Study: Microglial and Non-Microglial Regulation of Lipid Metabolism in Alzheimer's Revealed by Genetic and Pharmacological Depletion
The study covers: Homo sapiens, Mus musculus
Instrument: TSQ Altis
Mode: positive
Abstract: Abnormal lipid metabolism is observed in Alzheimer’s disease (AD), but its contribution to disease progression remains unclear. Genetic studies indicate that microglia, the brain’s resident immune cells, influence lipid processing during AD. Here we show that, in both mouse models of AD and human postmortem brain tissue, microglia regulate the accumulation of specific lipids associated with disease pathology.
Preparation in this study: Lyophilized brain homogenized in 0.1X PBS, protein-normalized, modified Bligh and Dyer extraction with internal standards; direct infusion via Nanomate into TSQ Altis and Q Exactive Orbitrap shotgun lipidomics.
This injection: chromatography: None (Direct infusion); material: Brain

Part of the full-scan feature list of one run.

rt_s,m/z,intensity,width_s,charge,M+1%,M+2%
28,540.6,5.1e5,4,-,-,-
28,827.5,5.0e5,32,-,-,-
29,852.5,1.1e6,2,1,80,-
29,517.1,8.1e5,6,-,-,-
29,801.5,6.0e5,14,-,-,-
29,700.1,5.9e5,8,-,-,-
29,666.3,5.1e5,34,-,-,-
29,636.0,5.0e5,5,-,-,-
29,732.7,4.6e5,21,-,-,-
29,660.6,4.4e5,10,-,-,-
29,736.2,4.2e5,3,-,-,-
29,718.2,4.2e5,18,-,-,-
29,713.4,9.0e5,9,1,70,-
29,631.1,5.3e5,8,-,-,-
29,716.4,5.0e5,37,-,-,-
29,826.8,4.7e5,6,-,-,-
29,936.4,4.5e5,9,-,-,-
29,825.8,4.3e5,10,-,-,-
29,944.0,4.3e5,8,-,-,-
30,505.3,7.7e5,7,-,-,-
30,757.2,4.8e5,5,-,-,-
30,637.7,4.4e5,10,-,-,-
30,542.9,4.1e5,7,-,-,-
30,746.5,1.4e6,13,1,46,-
30,749.0,9.8e5,5,-,-,-
30,745.5,8.9e5,278,-,-,-
30,744.9,8.3e5,7,-,-,-
30,639.2,5.6e5,13,-,-,-
30,671.7,4.4e5,7,-,-,-
30,819.2,4.1e5,5,-,-,-
31,662.9,6.2e5,7,-,-,-
31,868.3,5.8e5,6,-,-,-
31,870.4,5.2e5,15,1,75,-
31,554.4,5.1e5,12,-,-,-
31,869.7,4.7e5,20,-,-,-
31,734.9,4.5e5,6,-,-,-
31,729.9,4.2e5,9,-,-,-
31,664.5,4.1e5,26,-,-,-
31,773.5,1.0e6,11,-,-,-
31,577.8,7.5e5,3,-,-,-
31,579.2,5.8e5,15,-,-,-
31,785.0,4.7e5,3,-,-,-
31,883.6,4.3e5,14,-,-,-
31,643.0,4.1e5,7,-,-,-
32,834.6,1.5e6,2,-,-,-
32,610.3,7.9e5,3,-,-,-
32,833.6,7.8e5,14,-,-,-
32,836.6,7.4e5,3,-,-,-
32,721.1,6.4e5,4,-,-,-
32,611.2,5.6e5,10,-,-,-
32,731.7,5.4e5,15,-,-,-
32,872.7,5.0e5,20,1,80,-
32,632.2,4.8e5,19,-,-,-
32,574.4,1.5e6,4,-,-,-
32,674.0,5.0e5,3,-,-,-
33,896.4,5.9e5,35,-,-,-
33,786.7,5.6e5,6,-,-,-
33,895.6,5.6e5,13,-,-,-
33,854.0,4.4e5,4,-,-,-
33,621.5,4.3e5,4,-,-,-
33,809.5,1.3e6,3,-,-,-
33,811.5,8.8e5,7,-,-,-
33,577.0,5.8e5,12,-,-,-
33,940.1,4.3e5,5,-,-,-
34,597.2,5.1e5,18,-,-,-
34,726.5,5.0e5,19,-,-,-
34,526.0,4.7e5,4,-,-,-
34,716.9,4.1e5,6,-,-,-
34,556.3,6.8e5,14,-,-,-
34,594.3,6.8e5,17,-,-,-
34,559.5,6.4e5,6,-,-,-
34,557.3,6.1e5,17,-,-,-
34,544.2,5.7e5,17,-,-,-
34,590.4,5.6e5,48,-,-,-
34,592.9,5.4e5,9,-,-,-
34,598.5,5.3e5,3,-,-,-
34,913.4,4.8e5,10,-,-,-
34,520.2,4.8e5,29,-,-,-
34,958.2,4.6e5,5,-,-,-
34,586.0,4.5e5,10,-,-,-
35,641.6,5.7e5,12,-,-,-
35,824.5,5.2e5,19,-,-,-
35,894.6,4.8e5,8,-,-,-
35,540.3,4.4e5,8,-,-,-
35,702.9,4.2e5,7,-,-,-
35,527.5,4.2e5,7,-,-,-
35,625.2,8.0e5,7,1,60,-
35,933.8,4.8e5,10,-,-,-
35,628.9,4.8e5,13,-,-,-
35,578.7,4.8e5,9,-,-,-
35,631.7,4.6e5,3,-,-,-
35,627.9,4.5e5,7,-,-,-
35,568.0,4.5e5,16,-,-,-
35,862.7,4.2e5,13,-,-,-
35,623.9,4.2e5,296,-,-,-
35,556.8,4.1e5,11,-,-,-
35,635.4,4.1e5,17,-,-,-
36,832.7,9.7e5,4,-,-,-
36,708.5,8.1e5,23,-,-,-
36,710.5,7.0e5,8,-,-,-
36,901.7,5.7e5,5,-,-,-
36,831.5,5.7e5,277,-,-,-
36,593.7,4.8e5,11,-,-,-
36,715.5,4.7e5,16,-,-,-
36,627.3,1.2e6,4,1,36,-
36,583.2,6.5e5,23,-,-,-
36,918.1,5.5e5,8,-,-,-
36,508.2,5.3e5,35,-,-,-
36,699.3,4.7e5,29,-,-,-
36,697.4,4.6e5,24,-,-,-
36,762.9,4.6e5,6,-,-,-
36,772.0,4.5e5,8,-,-,-
36,853.6,4.5e5,7,-,-,-
36,620.6,4.1e5,9,-,-,-
37,595.3,1.0e6,32,-,-,-
37,657.7,7.7e5,3,-,-,-
37,820.8,7.7e5,7,1,53,-
37,785.7,6.1e5,7,-,-,-
37,855.7,5.1e5,12,-,-,-
37,868.7,5.0e5,10,-,-,-
37,871.4,4.5e5,12,-,-,-
37,583.7,4.3e5,7,-,-,-
37,616.5,4.1e5,15,-,-,-
37,525.5,1.0e6,5,-,-,-
37,553.4,6.9e5,13,-,-,-
37,750.6,6.6e5,9,-,-,-
37,868.0,6.5e5,6,-,-,-
37,610.8,4.5e5,10,-,-,-
37,516.5,4.5e5,11,-,-,-
37,687.8,4.4e5,26,-,-,-
37,604.9,4.3e5,9,-,-,-
38,609.2,5.9e5,280,-,-,-
38,574.1,5.3e5,6,-,-,-
38,538.9,4.9e5,3,-,-,-
38,582.8,4.9e5,8,-,-,-
38,639.0,4.6e5,19,-,-,-
38,866.9,4.1e5,8,-,-,-
39,597.0,5.4e5,25,-,-,-
39,907.5,4.6e5,10,1,86,-
39,924.5,4.5e5,24,-,-,-
39,663.4,6.2e5,272,-,-,-
39,829.5,5.9e5,30,-,-,-
39,550.1,5.4e5,8,-,-,-
39,917.1,5.2e5,4,-,-,-
39,511.3,4.1e5,7,-,-,-
40,586.4,4.8e5,9,-,-,-
40,944.5,5.5e5,10,-,-,-
40,892.3,5.1e5,283,-,-,-
40,585.4,4.8e5,10,-,-,-
40,733.7,4.7e5,10,-,-,-
40,647.4,4.6e5,8,-,-,-
40,608.7,4.3e5,7,-,-,-
40,736.7,4.1e5,3,-,-,-
41,544.8,7.7e5,7,-,-,-
41,642.3,6.0e5,6,-,-,-
41,643.4,5.8e5,10,-,-,-
41,963.1,5.5e5,6,-,-,-
41,643.9,5.3e5,10,-,-,-
41,761.7,5.1e5,4,-,-,-
41,710.1,5.0e5,10,-,-,-
41,880.3,7.7e5,10,-,-,-
41,635.9,5.8e5,8,-,-,-
41,592.1,5.5e5,26,-,-,-
41,804.1,5.2e5,10,-,-,-
41,720.5,5.0e5,17,-,-,-
41,725.7,5.0e5,6,-,-,-
41,913.7,4.9e5,13,-,-,-
41,879.4,4.8e5,10,-,-,-
41,528.5,4.3e5,14,-,-,-
41,866.0,4.3e5,5,-,-,-
41,883.6,4.3e5,3,-,-,-
42,550.6,1.4e6,6,1,47,25
42,752.5,9.4e5,269,-,-,-
42,747.0,6.3e5,11,-,-,-
42,552.9,5.6e5,6,-,-,-
42,635.0,4.8e5,15,-,-,-
42,736.1,4.3e5,4,-,-,-
42,847.2,4.3e5,4,-,-,-
42,645.4,4.1e5,285,-,-,-
42,613.0,8.1e5,4,-,-,-
42,749.0,5.8e5,7,-,-,-
42,554.2,5.6e5,14,-,-,-
42,608.2,5.1e5,277,-,-,-
42,716.0,4.8e5,14,-,-,-
42,508.6,4.7e5,6,-,-,-
42,596.6,4.1e5,5,-,-,-
42,977.5,4.1e5,10,-,-,-
43,684.7,5.9e5,14,-,-,-
43,687.3,5.7e5,8,-,-,-
43,686.7,5.1e5,19,-,-,-
43,822.0,4.5e5,5,-,-,-
43,560.3,4.4e5,28,-,-,-
43,587.9,4.2e5,14,-,-,-
43,901.3,4.1e5,10,-,-,-
43,705.5,8.4e5,3,-,-,-
43,758.3,7.1e5,4,-,-,-
43,717.3,6.1e5,10,-,-,-
43,510.4,5.1e5,8,-,-,-
43,642.7,4.8e5,12,-,-,-
44,820.7,6.2e5,4,-,-,-
44,778.9,5.5e5,3,-,-,-
44,717.7,5.3e5,4,-,-,-
44,845.5,5.1e5,286,-,-,-
44,604.4,5.1e5,33,-,-,-
44,650.2,4.9e5,273,-,-,-
44,828.1,4.5e5,263,-,-,-
44,610.3,4.2e5,7,-,-,-
44,509.6,4.2e5,7,-,-,-
44,605.3,6.8e5,264,-,-,-
44,675.5,6.7e5,9,-,-,-
44,801.8,4.9e5,13,-,-,-
44,581.1,4.8e5,24,-,-,-
44,915.1,4.5e5,27,-,-,-
44,890.3,4.5e5,14,-,-,-
44,927.6,4.2e5,17,-,-,-
45,690.5,6.6e5,3,-,-,-
45,866.0,5.4e5,3,-,-,-
45,868.3,5.3e5,7,-,-,-
45,691.5,5.1e5,4,-,-,-
45,689.1,5.1e5,13,-,-,-
45,962.6,4.3e5,279,-,-,-
45,764.0,7.6e5,4,-,-,-
45,555.1,7.1e5,7,-,-,-
45,550.1,6.4e5,5,-,-,-
45,625.2,6.0e5,22,-,-,-
45,974.2,4.4e5,7,1,73,-
45,928.5,4.4e5,24,-,-,-
45,689.7,4.4e5,5,-,-,-
45,597.8,4.1e5,8,-,-,-
45,638.5,4.1e5,7,-,-,-
46,825.3,4.5e5,15,-,-,-
46,733.3,6.7e5,5,-,-,-
46,787.7,5.9e5,4,-,-,-
46,886.5,5.8e5,5,-,-,-
46,620.2,5.0e5,6,-,-,-
46,590.8,4.7e5,3,-,-,-
46,887.2,4.2e5,259,-,-,-
47,537.1,6.6e5,2,-,-,-
47,533.2,6.2e5,12,-,-,-
47,870.5,5.3e5,8,1,87,-
47,554.2,4.7e5,15,-,-,-
47,674.9,4.4e5,7,-,-,-
47,951.5,4.4e5,6,-,-,-
47,762.9,4.4e5,7,-,-,-
47,936.3,4.5e5,7,-,-,-
47,834.1,4.5e5,7,-,-,-
47,877.6,4.2e5,264,-,-,-
47,869.3,4.1e5,264,-,-,-
48,760.7,6.5e5,4,-,-,-
48,659.4,5.9e5,12,-,-,-
48,902.7,5.6e5,273,1,89,-
48,731.2,4.5e5,4,-,-,-
48,809.1,4.3e5,4,-,-,-
48,667.2,4.3e5,266,-,-,-
48,743.4,4.2e5,7,-,-,-
48,688.0,4.2e5,12,-,-,-
48,750.5,1.1e6,258,-,-,-
48,844.6,7.4e5,13,-,-,-
48,535.0,6.5e5,5,-,-,-
48,647.2,5.7e5,6,1,66,-
48,952.4,4.6e5,273,-,-,-
48,950.3,4.5e5,14,-,-,-
48,641.0,4.3e5,7,-,-,-
49,631.0,5.9e5,5,1,66,-
49,718.4,5.8e5,256,-,-,-
49,676.8,4.7e5,18,-,-,-
49,719.5,4.6e5,16,-,-,-
49,928.0,4.4e5,5,-,-,-
49,536.0,4.2e5,32,-,-,-
49,854.5,6.0e5,307,-,-,-
49,639.9,5.9e5,266,-,-,-
49,732.1,5.4e5,7,-,-,-
49,668.2,4.5e5,269,-,-,-
49,996.5,4.4e5,268,-,-,-
49,611.2,4.3e5,263,-,-,-
49,660.3,4.2e5,24,-,-,-
49,910.9,4.2e5,7,-,-,-
49,579.8,4.2e5,7,-,-,-
50,583.1,8.1e5,13,-,-,-
50,843.5,6.8e5,5,-,-,-
50,674.3,6.6e5,9,-,-,-
50,697.4,5.8e5,12,-,-,-
50,504.2,4.9e5,36,-,-,-
50,551.2,4.7e5,4,-,-,-
50,586.2,4.7e5,10,-,-,-
50,601.3,4.6e5,8,-,-,-
50,539.5,4.6e5,4,-,-,-
50,872.2,4.5e5,8,-,-,-
50,883.5,4.4e5,266,-,-,-
50,582.5,4.3e5,7,-,-,-
50,976.4,4.1e5,10,-,-,-
50,802.1,6.4e5,6,-,-,-
50,511.1,5.8e5,13,-,-,-
50,820.7,5.4e5,3,-,-,-
50,621.4,5.1e5,268,-,-,-
50,751.8,4.8e5,5,-,-,-
50,880.5,4.4e5,270,1,86,-
50,907.5,4.4e5,10,-,-,-
50,638.2,4.2e5,264,-,-,-
50,952.0,4.2e5,5,-,-,-
50,673.8,4.1e5,267,-,-,-
50,823.1,4.1e5,6,-,-,-
51,933.5,5.6e5,17,-,-,-
51,604.8,5.1e5,262,-,-,-
51,623.1,4.8e5,10,-,-,-
51,536.1,4.4e5,10,-,-,-
51,868.6,4.2e5,11,-,-,-
51,622.2,4.1e5,267,-,-,-
51,510.2,4.9e5,16,-,-,-
51,633.7,4.8e5,5,-,-,-
51,686.3,4.7e5,12,-,-,-
51,648.7,4.6e5,17,-,-,-
51,909.4,4.3e5,258,-,-,-
51,552.2,4.2e5,11,-,-,-
51,938.5,4.2e5,16,-,-,-
51,554.8,4.2e5,6,-,-,-
51,906.6,4.1e5,254,-,-,-
51,535.4,4.1e5,6,-,-,-
52,513.3,6.0e5,33,1,51,-
52,732.5,5.6e5,255,-,-,-
52,649.4,5.5e5,15,-,-,-
52,778.2,5.5e5,6,-,-,-
52,772.9,5.1e5,4,-,-,-
52,671.4,4.9e5,262,-,-,-
52,647.6,4.5e5,8,-,-,-
52,577.5,4.5e5,7,-,-,-
52,544.1,4.4e5,16,-,-,-
52,559.3,4.3e5,13,-,-,-
52,784.5,1.6e6,259,-,-,-
52,631.3,8.6e5,270,1,65,-
52,803.1,6.0e5,5,-,-,-
52,734.1,5.9e5,11,-,-,-
52,858.6,4.6e5,273,-,-,-
52,522.1,4.6e5,13,-,-,-
52,717.3,4.3e5,7,-,-,-
53,550.8,7.2e5,6,-,-,-
53,715.5,6.3e5,3,-,-,-
53,801.7,5.8e5,4,-,-,-
53,830.6,5.2e5,15,-,-,-
53,597.3,5.0e5,8,-,-,-
53,891.4,4.7e5,47,-,-,-
53,566.6,4.4e5,7,-,-,-
53,884.5,4.3e5,290,-,-,-
53,561.3,8.6e5,32,-,-,-
53,592.2,6.1e5,16,-,-,-
53,867.0,4.4e5,253,-,-,-
53,903.6,4.1e5,264,-,-,-
54,699.6,6.0e5,3,-,-,-
54,627.1,5.2e5,266,-,-,-
54,598.5,5.0e5,17,-,-,-
54,602.2,4.7e5,13,-,-,-
54,778.9,4.6e5,5,-,-,-
54,852.2,4.5e5,7,-,-,-
54,865.5,4.3e5,272,-,-,-
54,821.3,4.2e5,6,-,-,-
54,705.4,8.9e5,251,-,-,-
54,508.7,5.9e5,6,-,-,-
54,822.3,5.8e5,9,-,-,-
54,537.7,5.5e5,4,-,-,-
54,598.9,4.7e5,8,-,-,-
54,910.6,4.5e5,38,-,-,-
54,672.3,4.2e5,286,-,-,-
55,734.5,1.1e6,308,-,-,-
55,665.7,6.0e5,258,-,-,-
55,807.1,5.8e5,5,-,-,-
55,853.4,5.5e5,281,-,-,-
55,570.7,5.4e5,3,-,-,-
55,598.2,5.1e5,9,-,-,-
55,936.3,4.1e5,261,-,-,-
55,595.0,7.9e5,6,-,-,-
55,580.8,5.4e5,10,-,-,-
55,625.6,5.1e5,6,-,-,-
55,591.3,4.8e5,23,-,-,-
55,773.1,4.6e5,5,-,-,-
55,659.6,4.5e5,248,-,-,-
55,592.6,4.3e5,10,-,-,-
56,751.5,7.1e5,7,-,-,-
56,662.5,6.3e5,263,-,-,-
56,632.8,4.9e5,3,-,-,-
56,511.0,4.5e5,5,-,-,-
56,707.5,8.9e5,5,-,-,-
56,750.0,6.6e5,4,-,-,-
56,553.4,6.5e5,13,-,-,-
56,762.5,6.4e5,302,-,-,-
56,876.0,5.6e5,249,-,-,-
56,554.8,4.9e5,4,-,-,-
56,870.2,4.7e5,5,-,-,-
56,536.7,4.7e5,12,-,-,-
56,647.1,4.6e5,7,-,-,-
56,544.5,4.5e5,4,-,-,-
56,875.1,4.2e5,12,-,-,-
57,806.6,1.0e6,249,-,-,-
57,805.5,8.2e5,270,-,-,-
57,512.3,7.6e5,7,-,-,-
57,777.4,6.7e5,255,-,-,-
57,811.3,5.7e5,8,-,-,-
57,505.1,5.4e5,15,-,-,-
57,954.5,5.2e5,269,-,-,-
57,957.7,4.5e5,281,-,-,-
57,955.0,4.3e5,4,1,72,-
